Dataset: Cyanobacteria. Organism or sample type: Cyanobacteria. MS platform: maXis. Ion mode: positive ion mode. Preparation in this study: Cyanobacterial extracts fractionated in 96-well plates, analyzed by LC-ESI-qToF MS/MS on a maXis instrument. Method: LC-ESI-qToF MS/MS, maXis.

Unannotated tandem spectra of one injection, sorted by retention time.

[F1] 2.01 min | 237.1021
• 58.9525 34
• 95.0926 31
• 115.9826 38
• 116.9298 42
• 134.9560 34
• 136.1373 33
• 145.0587 33
• 145.9661 30
• 146.0623 32
• 147.0815 41
• 150.9540 35
• 152.0760 35
• 157.0465 38
• 159.0406 42
• 161.0573 51
• 162.0539 35
• 162.9469 35
• 175.0110 40
• 178.9761 42
• 184.1338 42
• 186.9613 34
• 191.9729 48
• 193.9674 40
• 194.9250 35
• 195.9473 32
• 197.9654 32
• 201.1309 35
• 206.9185 32
• 212.9536 32
• 218.9682 32
• 219.1021 32
• 222.0104 33
• 223.9629 32
• 235.0980 100
• 235.1549 36
• 235.1961 55

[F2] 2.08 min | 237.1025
• 95.0848 39
• 97.9944 53
• 113.9659 50
• 126.9825 50
• 133.0999 88
• 134.9612 41
• 147.0019 40
• 149.0915 47
• 154.0455 43
• 157.0438 50
• 157.0847 46
• 157.9655 53
• 161.1051 42
• 162.9722 45
• 166.9957 51
• 175.0503 57
• 177.0016 44
• 178.9456 80
• 178.9664 42
• 179.0913 52
• 179.9635 91
• 191.9740 41
• 194.9636 46
• 195.9180 41
• 196.9556 43
• 203.1198 49
• 210.9571 40
• 212.0106 39
• 212.9616 43
• 214.9241 51
• 219.0989 43
• 219.9038 40
• 220.1725 44
• 234.9319 52
• 235.0915 100
• 235.1760 46

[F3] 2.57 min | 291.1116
• 113.0290 19
• 140.1074 26
• 141.0905 19
• 143.0761 18
• 145.1067 17
• 146.9899 19
• 158.1225 39
• 159.1185 19
• 160.1335 100
• 161.0953 21
• 161.1411 20
• 172.0565 17
• 185.9288 19
• 186.0346 19
• 189.0900 26
• 193.0569 17
• 204.0686 17
• 209.1173 17
• 219.0227 17
• 219.1818 18
• 222.0758 21
• 226.0587 18
• 230.9654 31
• 240.9091 24
• 244.1416 19
• 256.1331 19
• 257.0895 23
• 271.1938 21
• 272.1320 21
• 273.2196 50
• 274.2207 37
• 283.8780 17
• 289.1003 33
• 289.1375 31
• 289.1752 27
• 289.2124 50

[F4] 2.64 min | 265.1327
• 96.0734 18
• 98.9862 16
• 119.0876 18
• 128.0571 16
• 130.0837 28
• 139.0404 16
• 142.9882 16
• 143.0818 24
• 143.9942 19
• 145.1072 16
• 152.0541 19
• 153.0924 20
• 155.0529 16
• 165.0888 25
• 173.1313 17
• 174.0621 17
• 175.0745 20
• 180.9585 16
• 183.0384 17
• 183.1175 16
• 185.0724 19
• 191.1167 17
• 193.1234 16
• 205.0593 25
• 207.0333 18
• 216.0670 17
• 219.0965 16
• 219.1184 22
• 219.1367 26
• 221.1111 19
• 235.9922 19
• 238.1403 16
• 257.0482 18
• 262.9850 17
• 263.0833 17
• 263.1282 100

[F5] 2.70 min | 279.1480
• 121.0458 13
• 124.0752 11
• 125.0637 12
• 129.0726 14
• 131.0813 11
• 144.0419 14
• 148.0366 11
• 148.1311 11
• 151.0349 13
• 157.0991 16
• 159.0768 13
• 169.1050 12
• 172.0384 15
• 173.0983 13
• 175.1455 11
• 180.0948 10
• 185.1027 11
• 186.0537 12
• 188.0692 11
• 190.0738 12
• 191.0766 12
• 195.1392 10
• 197.0622 14
• 205.0264 13
• 217.1234 17
• 218.1166 11
• 220.9562 12
• 221.1249 15
• 233.0633 12
• 237.0681 16
• 243.1389 11
• 248.0978 11
• 261.1453 30
• 264.1707 12
• 277.1041 35
• 277.1423 100

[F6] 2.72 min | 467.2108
• 105.0705 11
• 165.0529 14
• 175.0812 12
• 193.0842 37
• 203.1061 10
• 207.0666 9
• 221.0811 9
• 221.1158 11
• 229.1241 10
• 235.0943 38
• 236.1006 18
• 237.1087 19
• 245.1172 14
• 249.1122 12
• 257.1136 11
• 260.1258 9
• 261.1151 9
• 263.1259 28
• 275.1254 22
• 289.0988 15
• 291.1176 19
• 293.1394 29
• 294.1471 10
• 317.1323 10
• 335.1487 51
• 336.1476 12
• 375.1412 9
• 375.1779 15
• 391.2086 17
• 407.2075 41
• 408.2045 14
• 421.1866 12
• 433.2151 20
• 435.1981 13
• 447.1965 9
• 465.2089 100

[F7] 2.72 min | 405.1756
• 105.0684 23
• 138.0669 18
• 140.0806 18
• 147.0834 31
• 149.0942 29
• 159.0808 21
• 178.0960 20
• 179.0873 21
• 209.0797 26
• 214.1142 19
• 215.1025 25
• 236.1480 18
• 239.1824 18
• 243.1159 18
• 257.1171 19
• 259.1338 19
• 261.1462 26
• 273.1047 22
• 275.1268 35
• 289.1377 23
• 291.1148 20
• 311.1635 22
• 327.0829 19
• 329.1761 27
• 345.1772 20
• 357.1660 19
• 362.1954 29
• 370.1986 20
• 375.1772 25
• 376.1345 24
• 377.1927 24
• 385.1697 28
• 387.1743 25
• 388.1538 19
• 389.1989 21
• 403.1700 100

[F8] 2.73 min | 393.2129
• 106.0376 11
• 127.0785 12
• 138.0696 12
• 149.0278 16
• 149.0955 15
• 157.0647 11
• 158.0721 18
• 159.1185 11
• 160.0487 14
• 165.0983 12
• 177.0549 13
• 179.1105 11
• 190.1286 11
• 191.0985 12
• 193.0807 19
• 195.1030 17
• 203.0820 15
• 215.1142 11
• 219.1382 13
• 221.1093 11
• 229.1266 13
• 249.1707 12
• 259.1257 49
• 261.1461 18
• 268.0860 12
• 275.1259 25
• 311.1552 13
• 331.1710 13
• 333.0787 11
• 357.2112 16
• 359.1880 17
• 361.2321 12
• 373.1934 14
• 377.2391 17
• 390.2446 12
• 391.2097 100

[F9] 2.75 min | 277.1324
• 91.0571 35
• 105.0703 25
• 106.0766 24
• 117.0720 32
• 121.0634 44
• 129.0664 28
• 132.0927 28
• 133.1010 45
• 145.1020 24
• 150.0679 25
• 157.1216 24
• 161.0929 29
• 167.0810 25
• 169.0547 28
• 171.1121 44
• 172.0462 24
• 174.1068 25
• 179.0818 25
• 189.0025 26
• 189.1257 27
• 195.0836 30
• 197.1193 42
• 198.1393 27
• 205.0735 26
• 205.1277 32
• 213.0817 24
• 219.0961 26
• 225.1083 29
• 248.1258 26
• 257.1189 36
• 257.1424 28
• 259.0975 28
• 263.7310 27
• 268.1285 27
• 275.1229 100
• 275.1639 50

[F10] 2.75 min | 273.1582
• 91.0514 30
• 105.0724 42
• 111.0741 31
• 130.0735 54
• 133.0988 31
• 145.9928 33
• 149.1004 34
• 151.0031 34
• 157.1003 49
• 164.0822 32
• 165.0293 41
• 165.1598 34
• 171.1286 36
• 173.9807 36
• 176.1452 32
• 179.0707 32
• 179.1053 48
• 183.1254 32
• 192.1124 37
• 193.1191 32
• 195.0964 35
• 196.1358 33
• 197.1162 100
• 198.1141 37
• 199.0536 31
• 199.1210 47
• 205.0849 32
• 213.0934 31
• 217.1224 42
• 219.1318 31
• 223.0795 32
• 233.0785 33
• 237.1502 38
• 239.0317 40
• 248.9729 32
• 255.0832 35

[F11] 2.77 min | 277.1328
• 64.9007 43
• 87.0587 39
• 109.0675 56
• 109.1007 63
• 111.0416 36
• 115.0532 58
• 135.0822 35
• 140.9818 34
• 143.0799 51
• 144.0888 35
• 148.0826 61
• 151.0739 72
• 155.0875 36
• 161.0950 48
• 167.0886 34
• 169.0546 38
• 171.0631 38
• 174.0515 42
• 174.0909 34
• 175.1127 48
• 179.1050 68
• 187.1819 34
• 191.0793 38
• 193.0818 37
• 197.1198 87
• 199.1253 61
• 200.1163 52
• 203.1088 37
• 219.0993 42
• 225.0515 36
• 230.0801 45
• 233.0936 35
• 259.1342 55
• 260.1299 36
• 261.1423 53
• 275.1693 100

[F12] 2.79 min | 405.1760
• 121.0652 13
• 143.0842 10
• 145.1021 11
• 161.0953 11
• 165.0906 15
• 185.1315 11
• 186.1079 11
• 191.0669 13
• 195.0999 10
• 207.0582 10
• 209.0778 10
• 215.1128 10
• 219.0943 10
• 219.1346 10
• 220.1045 10
• 247.1286 15
• 259.1311 20
• 261.1466 14
• 271.1295 11
• 273.1149 14
• 275.1265 24
• 276.1252 12
• 277.1429 17
• 291.1545 10
• 292.1255 9
• 301.1468 10
• 311.1599 10
• 361.1768 12
• 371.1852 10
• 373.1986 19
• 375.1805 11
• 387.1779 16
• 388.1911 20
• 389.1937 24
• 402.1631 10
• 403.1749 100

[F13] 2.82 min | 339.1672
• 105.0683 9
• 109.1008 9
• 119.0832 8
• 125.0593 14
• 130.0765 8
• 137.0609 9
• 145.0989 12
• 154.0756 6
• 161.1329 8
• 163.0745 39
• 167.0796 9
• 169.0988 8
• 171.1200 10
• 189.1230 6
• 191.0685 8
• 197.1321 9
• 205.1570 10
• 210.0808 7
• 233.1232 10
• 235.0932 21
• 237.1123 35
• 238.1120 10
• 273.1152 8
• 277.1410 9
• 285.1438 7
• 291.1194 12
• 293.1384 26
• 294.1368 10
• 307.1456 9
• 319.1484 8
• 319.1866 8
• 319.2252 8
• 321.1712 9
• 321.2080 8
• 336.1151 8
• 337.1618 100

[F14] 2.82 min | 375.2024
• 70.8865 17
• 131.0866 24
• 135.0783 20
• 147.0818 21
• 149.0952 26
• 153.0903 24
• 159.1148 23
• 161.0575 22
• 161.1014 27
• 161.1207 21
• 162.0965 21
• 163.0768 39
• 171.1136 31
• 178.0787 22
• 183.0812 17
• 184.0835 22
• 189.0860 24
• 195.0607 22
• 208.1222 22
• 218.0755 21
• 220.0874 18
• 235.0546 20
• 244.0703 19
• 272.0916 22
• 276.1159 21
• 281.1908 17
• 299.1568 20
• 299.1960 20
• 305.1509 21
• 315.1965 33
• 319.1852 25
• 339.1173 31
• 357.1300 21
• 359.1575 27
• 359.2285 19
• 373.1941 100

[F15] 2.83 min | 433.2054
• 82.9434 18
• 157.0543 24
• 157.1041 31
• 163.1107 18
• 165.0243 22
• 165.1317 20
• 171.0844 26
• 184.1179 18
• 191.0703 27
• 194.0779 18
• 199.0677 19
• 216.0641 20
• 217.1316 21
• 233.1171 23
• 236.0290 23
• 236.1495 24
• 242.1080 19
• 247.1175 19
• 281.1500 22
• 283.1243 20
• 327.1585 27
• 329.1514 20
• 333.1698 24
• 341.1838 20
• 358.2202 21
• 371.1875 23
• 373.1340 20
• 373.2003 37
• 375.2141 28
• 387.1770 32
• 399.1406 22
• 399.2042 22
• 416.2176 20
• 417.1459 21
• 417.1871 19
• 431.2004 100

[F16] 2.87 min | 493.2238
• 151.0741 22
• 155.0727 19
• 165.0523 16
• 167.0887 13
• 168.0806 13
• 189.1195 13
• 201.0889 17
• 207.0706 25
• 235.0944 13
• 237.1125 18
• 249.1510 17
• 271.1509 15
• 275.1214 21
• 277.1429 23
• 287.1131 16
• 291.1231 17
• 297.1320 19
• 305.0991 13
• 317.1371 15
• 319.1471 18
• 329.1679 15
• 345.1692 23
• 361.1590 20
• 377.1643 19
• 381.1711 21
• 397.2066 19
• 413.2038 18
• 413.2549 16
• 415.1765 14
• 432.2029 17
• 433.2220 15
• 439.9203 14
• 475.2294 17
• 490.2725 19
• 491.2284 100
• 491.3199 15

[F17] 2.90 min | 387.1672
• 97.0689 28
• 107.0854 42
• 125.0564 29
• 134.0699 28
• 139.0720 39
• 143.0833 40
• 145.0708 26
• 147.0785 61
• 157.1006 46
• 161.0962 49
• 163.1206 25
• 165.0932 32
• 171.1149 49
• 186.1064 26
• 193.0860 30
• 201.1001 28
• 201.1324 27
• 202.0769 26
• 215.1075 25
• 231.0926 33
• 233.1167 36
• 244.1448 32
• 249.1165 25
• 255.1255 37
• 257.1198 28
• 259.1336 42
• 295.1673 39
• 305.1386 26
• 307.1290 34
• 311.1698 38
• 313.1847 26
• 343.1845 41
• 371.1846 53
• 372.1912 35
• 373.2016 30
• 385.1617 100

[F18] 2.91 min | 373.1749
• 105.0681 38
• 111.0843 47
• 121.0628 34
• 145.1022 26
• 147.0428 34
• 151.0768 39
• 156.0939 26
• 157.0985 38
• 159.0781 35
• 165.0878 24
• 168.8423 29
• 177.1023 26
• 179.0819 38
• 185.1312 42
• 187.1101 31
• 189.0962 37
• 191.1106 26
• 201.1307 28
• 205.1579 27
• 218.1200 33
• 227.1243 100
• 228.1292 37
• 237.1028 34
• 263.0921 25
• 263.1813 27
• 267.0894 39
• 295.1348 31
• 295.1650 50
• 312.1665 45
• 313.1755 31
• 317.1787 34
• 329.1382 28
• 329.1767 27
• 337.1794 31
• 371.1495 30
• 371.1871 83

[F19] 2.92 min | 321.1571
• 91.0531 12
• 95.0460 10
• 105.0681 6
• 107.0837 10
• 120.1015 7
• 128.0636 7
• 131.0843 10
• 133.1054 7
• 141.0501 7
• 143.0813 9
• 147.0814 7
• 154.9906 7
• 160.1366 8
• 161.0168 7
• 161.0521 7
• 175.1075 7
• 179.0650 6
• 211.1451 6
• 228.1548 7
• 257.1944 7
• 260.1905 6
• 263.1006 6
• 265.1131 7
• 266.1892 7
• 275.1254 100
• 275.1690 6
• 276.1296 25
• 281.1113 6
• 283.2117 11
• 299.1156 6
• 303.1704 9
• 303.1959 10
• 319.1151 7
• 319.1513 68
• 319.1924 12
• 319.2217 15

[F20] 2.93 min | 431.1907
• 107.0838 63
• 119.0830 29
• 133.0996 41
• 159.1157 40
• 161.0572 47
• 161.0915 38
• 167.1012 33
• 171.1178 39
• 217.1198 31
• 229.1208 39
• 234.0970 29
• 235.0892 67
• 237.1075 34
• 253.1452 36
• 257.1113 83
• 259.1291 32
• 275.1273 30
• 287.1297 78
• 291.0817 35
• 297.1724 45
• 305.1311 59
• 317.1717 37
• 319.1500 67
• 331.1586 29
• 337.1111 34
• 345.1646 31
• 346.1674 29
• 347.1845 41
• 375.2038 36
• 378.8444 29
• 387.1788 67
• 389.1901 52
• 389.6857 46
• 412.2269 29
• 415.2079 81
• 429.1877 100

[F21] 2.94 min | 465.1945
• 101.0738 16
• 135.0797 16
• 136.9906 15
• 173.0958 20
• 175.0723 20
• 178.0835 22
• 189.0841 16
• 191.0662 25
• 191.0981 15
• 193.0873 24
• 195.0970 20
• 203.1009 21
• 235.0958 18
• 236.0945 17
• 237.1091 18
• 267.1367 16
• 273.1088 28
• 289.1029 24
• 291.1400 16
• 304.1340 24
• 307.1434 18
• 315.1226 18
• 317.1367 22
• 319.1497 23
• 333.1314 20
• 335.1448 19
• 373.1913 17
• 403.1678 19
• 405.1870 16
• 417.1915 29
• 432.2913 16
• 445.1666 19
• 447.2059 19
• 462.1732 15
• 463.1922 100
• 463.2237 66

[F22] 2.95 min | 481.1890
• 128.0590 11
• 133.0662 11
• 145.0584 16
• 160.0987 13
• 161.0646 17
• 163.0712 16
• 169.0961 11
• 187.1080 15
• 191.0829 16
• 201.0516 13
• 205.0701 11
• 207.1243 12
• 217.1204 18
• 225.1107 11
• 230.0494 11
• 233.0768 13
• 233.1203 23
• 235.0914 28
• 241.0444 12
• 263.1232 17
• 277.1380 14
• 279.1229 16
• 289.1383 15
• 303.0902 14
• 307.1156 15
• 323.1824 12
• 339.1822 12
• 378.1665 12
• 407.6732 13
• 433.1703 14
• 461.2145 15
• 464.2308 14
• 466.2415 26
• 478.2452 21
• 479.1870 40
• 479.2536 100

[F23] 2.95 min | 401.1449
• 119.0858 70
• 121.0696 46
• 143.0829 59
• 149.0947 86
• 150.0967 47
• 151.0809 41
• 159.1081 41
• 161.0890 51
• 163.0763 67
• 167.1088 41
• 192.0346 41
• 198.0547 49
• 199.1049 63
• 205.1556 58
• 213.1218 54
• 237.1547 49
• 261.1092 55
• 269.1160 53
• 273.1089 60
• 285.0454 41
• 289.0975 53
• 289.1425 50
• 291.1180 62
• 295.1258 44
• 309.1453 45
• 321.1642 77
• 323.1713 85
• 329.1699 67
• 330.1380 43
• 346.1697 69
• 366.1989 44
• 368.2207 45
• 381.2013 66
• 383.1521 61
• 384.1477 83
• 385.1466 100

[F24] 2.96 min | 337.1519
• 105.0728 28
• 133.1004 70
• 145.0992 30
• 147.0800 35
• 149.0945 29
• 151.0689 42
• 161.0926 40
• 163.0735 52
• 168.1113 27
• 179.1014 52
• 182.1032 27
• 199.1111 38
• 203.1483 46
• 207.1409 30
• 212.1093 26
• 221.1172 31
• 233.0763 61
• 233.1473 29
• 237.1099 66
• 239.1422 37
• 252.1796 27
• 263.1266 37
• 263.1644 40
• 273.1110 28
• 281.1832 29
• 289.1349 37
• 293.1367 37
• 299.1974 36
• 317.2056 40
• 317.2711 27
• 319.1932 39
• 319.2283 44
• 321.2083 48
• 335.1442 80
• 335.1797 100
• 335.2210 60

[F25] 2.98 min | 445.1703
• 95.0480 40
• 119.0830 44
• 131.0873 32
• 137.0594 36
• 161.1002 59
• 163.0758 100
• 177.0878 66
• 183.1171 46
• 199.1499 44
• 203.1089 43
• 217.0892 46
• 237.1063 76
• 247.0889 35
• 269.1425 37
• 273.1039 39
• 273.1866 40
• 289.1372 43
• 291.1178 31
• 291.1572 37
• 307.1544 40
• 311.1654 48
• 313.1759 34
• 317.1395 51
• 319.0958 32
• 331.1454 31
• 331.1870 38
• 332.1585 36
• 343.2038 32
• 371.1830 45
• 376.2113 32
• 385.1729 31
• 387.1781 43
• 403.1736 64
• 427.2227 42
• 429.1459 31
• 431.2025 45

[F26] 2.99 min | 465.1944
• 109.0653 13
• 161.0952 16
• 163.0733 31
• 171.0867 13
• 175.0797 13
• 191.0737 14
• 224.1171 20
• 227.0891 20
• 227.1431 19
• 235.0948 24
• 236.0908 14
• 236.1435 14
• 237.1327 19
• 238.1113 17
• 238.1522 13
• 243.1443 15
• 287.1249 20
• 291.1132 13
• 293.1426 13
• 315.1208 13
• 319.1500 13
• 323.1365 13
• 327.1665 20
• 333.1277 20
• 333.1633 13
• 347.1535 24
• 387.1758 13
• 406.1885 15
• 413.2138 14
• 419.2196 19
• 447.1982 18
• 447.2250 13
• 448.2276 14
• 462.3070 13
• 463.1912 100
• 463.2248 67

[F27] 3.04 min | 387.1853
• 111.0423 14
• 117.0696 16
• 129.0700 17
• 133.1039 16
• 138.0605 19
• 145.0681 15
• 147.0755 16
• 149.0935 15
• 155.0930 15
• 175.0740 19
• 177.0890 21
• 187.1116 20
• 197.0917 21
• 200.1103 14
• 201.0771 15
• 202.1226 20
• 219.1413 19
• 227.1250 47
• 248.9692 16
• 251.1442 17
• 287.0618 17
• 287.1714 23
• 305.1762 22
• 313.1721 18
• 323.2040 17
• 325.1396 19
• 326.9897 17
• 327.1949 25
• 343.1461 18
• 343.1878 30
• 351.1766 16
• 351.2166 18
• 369.1631 15
• 371.1779 31
• 373.1910 20
• 385.1640 100

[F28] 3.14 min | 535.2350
• 46.0219 5
• 139.0405 5
• 143.0868 9
• 147.0852 7
• 151.0374 5
• 175.0788 7
• 183.0943 13
• 189.1284 6
• 213.0556 5
• 213.1254 5
• 227.0684 6
• 228.0922 8
• 236.1453 8
• 241.1441 15
• 264.0980 6
• 273.1038 6
• 277.1098 8
• 289.1250 7
• 301.1367 6
• 315.1407 19
• 321.1723 6
• 343.1473 7
• 361.1590 7
• 373.1848 16
• 374.1883 8
• 391.1769 8
• 416.7699 5
• 473.2200 8
• 490.2207 5
• 499.2810 5
• 517.2527 7
• 518.3449 30
• 519.3524 9
• 533.2360 13
• 533.2947 100
• 533.5391 7

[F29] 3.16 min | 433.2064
• 105.0705 11
• 163.0741 10
• 167.0732 8
• 201.1057 6
• 203.1017 8
• 213.1252 10
• 217.1183 8
• 222.1292 8
• 233.0792 14
• 235.1307 9
• 237.1124 12
• 248.1049 8
• 257.1147 23
• 259.1334 13
• 281.1084 7
• 286.1156 7
• 295.0888 8
• 295.1655 7
• 301.1407 10
• 308.1601 8
• 319.1526 9
• 349.1505 7
• 353.1833 10
• 357.2044 12
• 357.7041 7
• 369.1639 15
• 375.2195 7
• 385.1970 8
• 386.1918 9
• 387.1777 29
• 387.2151 9
• 403.2021 9
• 415.2132 8
• 417.2216 7
• 430.1925 10
• 431.2186 100

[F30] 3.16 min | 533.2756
• 115.0587 25
• 129.0522 43
• 133.1010 22
• 164.1178 35
• 175.0742 22
• 183.0970 33
• 199.0984 31
• 201.1105 48
• 221.1425 29
• 223.0675 23
• 224.0704 27
• 236.1516 31
• 241.1428 58
• 242.1443 32
• 243.1445 31
• 275.1277 39
• 285.1665 28
• 306.1510 24
• 315.1430 87
• 317.1367 28
• 319.1471 39
• 358.1768 23
• 373.1842 100
• 374.1871 23
• 381.2194 22
• 422.4361 26
• 441.2190 30
• 471.2232 22
• 475.2247 28
• 487.2134 31
• 500.2048 31
• 514.1835 29
• 518.3503 50
• 519.3490 29
• 530.3544 23
• 531.2583 42

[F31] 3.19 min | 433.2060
• 128.0646 9
• 131.0862 9
• 135.0815 9
• 143.0869 11
• 165.0905 9
• 189.0924 10
• 191.0676 12
• 230.1343 9
• 233.0761 12
• 235.0972 13
• 237.1735 13
• 245.1189 15
• 253.1192 11
• 255.0921 10
• 257.1177 17
• 259.1326 22
• 265.1125 10
• 273.1032 14
• 289.1329 9
• 299.1469 10
• 303.1658 9
• 313.1754 9
• 319.1880 15
• 327.1676 11
• 339.0399 12
• 341.2237 10
• 369.1767 13
• 371.1868 15
• 375.2199 11
• 387.1796 18
• 388.2181 12
• 389.1851 16
• 389.2102 17
• 415.2064 23
• 430.2303 11
• 431.2081 100

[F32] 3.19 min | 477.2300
• 135.0828 14
• 143.0883 14
• 159.1191 13
• 175.0729 19
• 190.0956 13
• 205.1246 13
• 208.0736 14
• 214.0791 13
• 217.0800 17
• 231.0880 13
• 247.1421 13
• 251.1914 13
• 259.1869 14
• 270.1001 13
• 274.1612 13
• 275.1226 14
• 275.1611 46
• 279.1195 16
• 291.1138 20
• 301.1513 14
• 303.1584 14
• 345.1317 19
• 354.1932 20
• 357.2050 17
• 373.1220 13
• 399.2199 20
• 400.2177 14
• 405.2065 13
• 418.2422 15
• 423.1807 14
• 430.1959 20
• 458.2216 13
• 459.1940 16
• 461.2496 18
• 474.2461 17
• 475.2314 100

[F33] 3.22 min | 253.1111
• 91.0550 45
• 115.0087 37
• 120.9909 37
• 125.9956 54
• 127.0500 37
• 140.1417 30
• 151.0689 28
• 152.0686 31
• 158.1032 29
• 159.0316 37
• 167.0113 32
• 172.0897 35
• 173.0437 31
• 173.0645 64
• 175.0556 33
• 177.0427 54
• 185.0623 39
• 187.0921 33
• 188.1605 30
• 195.0791 81
• 196.0825 32
• 196.1375 34
• 203.0859 39
• 207.1025 32
• 209.0528 29
• 210.0968 29
• 211.0585 33
• 213.0233 32
• 215.1519 32
• 216.0783 33
• 223.1148 32
• 233.0751 30
• 233.1541 29
• 235.0841 85
• 249.0934 43
• 251.1231 100

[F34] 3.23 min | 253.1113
• 102.0970 41
• 105.0704 41
• 107.0914 45
• 115.0062 48
• 117.0417 43
• 117.0761 40
• 121.1070 52
• 127.0522 49
• 133.0994 47
• 137.0980 43
• 141.0455 44
• 147.0501 55
• 151.1154 41
• 157.0689 85
• 159.0308 100
• 159.1409 42
• 160.0334 51
• 163.1146 40
• 165.0936 44
• 173.1336 51
• 177.0428 41
• 179.0777 49
• 186.0739 92
• 187.0864 47
• 191.0582 57
• 191.0873 47
• 205.1256 47
• 206.0433 43
• 207.0759 46
• 219.1521 47
• 231.0907 72
• 235.1122 62
• 241.0788 44
• 243.1163 48
• 249.1076 59
• 251.1702 67

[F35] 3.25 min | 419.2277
• 100.0462 16
• 105.0724 23
• 115.0052 18
• 121.0741 21
• 121.1004 15
• 132.0284 15
• 135.1198 15
• 137.0933 20
• 150.0311 15
• 167.0730 15
• 175.0761 27
• 177.0965 18
• 185.0937 17
• 201.0716 18
• 205.1279 15
• 247.1478 27
• 251.1304 15
• 253.1149 16
• 255.1019 18
• 267.0537 15
• 267.1269 16
• 283.0802 18
• 289.1586 22
• 297.1173 15
• 307.1300 17
• 323.1507 21
• 327.1556 22
• 342.1580 16
• 357.1147 20
• 357.1581 22
• 357.2014 16
• 371.1747 27
• 372.1882 22
• 399.2109 18
• 401.2326 16
• 417.2250 100

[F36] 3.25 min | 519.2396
• 105.0683 44
• 114.1127 52
• 143.0784 43
• 144.0869 43
• 157.0664 44
• 162.0615 46
• 169.0208 47
• 175.0400 43
• 177.0945 47
• 180.0811 48
• 185.1072 43
• 203.0859 43
• 205.0865 57
• 209.0768 57
• 217.1709 43
• 230.2459 47
• 233.0842 81
• 245.0471 52
• 249.1170 43
• 264.1056 59
• 273.1471 57
• 315.1169 47
• 332.3234 52
• 362.1666 51
• 363.2127 45
• 376.1688 44
• 384.2247 43
• 389.1989 45
• 445.1797 52
• 445.2099 61
• 446.2300 68
• 468.2535 43
• 473.2126 53
• 501.2449 43
• 517.2419 78
• 517.2929 100

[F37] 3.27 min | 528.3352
• 95.0887 7
• 132.9884 7
• 144.1007 7
• 157.1014 10
• 161.1154 8
• 195.0973 8
• 201.1189 11
• 207.1361 9
• 214.1344 7
• 219.1079 8
• 227.0980 8
• 235.1314 9
• 236.1487 100
• 237.1514 23
• 275.1294 9
• 283.1037 8
• 290.1617 18
• 291.1656 9
• 304.1777 9
• 358.2159 12
• 391.2590 7
• 398.2500 8
• 410.2527 18
• 440.2667 12
• 466.2704 8
• 492.3372 15
• 493.3395 8
• 494.3464 27
• 495.3525 7
• 498.1646 7
• 508.3251 12
• 510.3438 54
• 511.3426 36
• 512.3510 15
• 525.2966 20
• 526.3316 10

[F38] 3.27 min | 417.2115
• 95.0829 19
• 105.0695 20
• 109.1006 20
• 121.0654 16
• 131.1222 21
• 133.0986 33
• 139.0436 18
• 143.0906 17
• 155.0876 16
• 159.0782 22
• 167.0936 19
• 171.1185 19
• 183.0336 16
• 199.1095 33
• 203.0973 19
• 211.1048 20
• 218.1045 18
• 229.1209 17
• 245.1375 18
• 279.2028 17
• 289.1396 32
• 305.2078 17
• 314.1064 20
• 317.1067 17
• 317.1400 17
• 321.2146 18
• 340.1730 19
• 355.1943 29
• 369.1653 63
• 370.1677 17
• 371.1792 20
• 382.2066 17
• 384.2520 19
• 414.2621 22
• 414.8416 23
• 415.2064 100

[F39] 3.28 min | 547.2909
• 127.1129 18
• 183.0975 50
• 197.0901 17
• 204.0999 16
• 217.0833 29
• 227.1247 20
• 228.1282 17
• 241.1409 54
• 255.1308 21
• 259.1204 18
• 277.1034 24
• 286.1697 24
• 299.1821 21
• 301.1746 19
• 315.1264 17
• 329.1584 74
• 331.1602 24
• 335.1585 17
• 336.1697 19
• 337.1609 17
• 343.1722 21
• 352.1851 19
• 369.1601 17
• 373.1830 23
• 377.1552 25
• 387.1985 100
• 388.1980 37
• 431.2255 47
• 434.2200 16
• 447.2468 16
• 454.7147 16
• 457.2061 18
• 496.2437 17
• 500.2299 25
• 533.2283 19
• 545.2411 18

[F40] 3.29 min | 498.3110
• 103.0759 31
• 104.0794 27
• 109.1007 19
• 145.1011 21
• 161.1162 78
• 162.1316 30
• 169.0647 21
• 169.0856 35
• 175.1359 96
• 186.0727 22
• 187.0987 35
• 201.0747 21
• 218.1166 20
• 219.1599 73
• 221.2048 22
• 237.0481 23
• 241.1422 35
• 279.1233 27
• 289.1598 30
• 293.1230 23
• 303.1791 100
• 304.1835 35
• 321.1899 24
• 323.0652 20
• 329.1527 26
• 340.9557 22
• 343.1751 22
• 347.2068 64
• 361.2248 26
• 387.1966 53
• 405.2444 24
• 415.1989 19
• 428.2523 22
• 481.2955 45
• 495.2663 29
• 496.2672 39
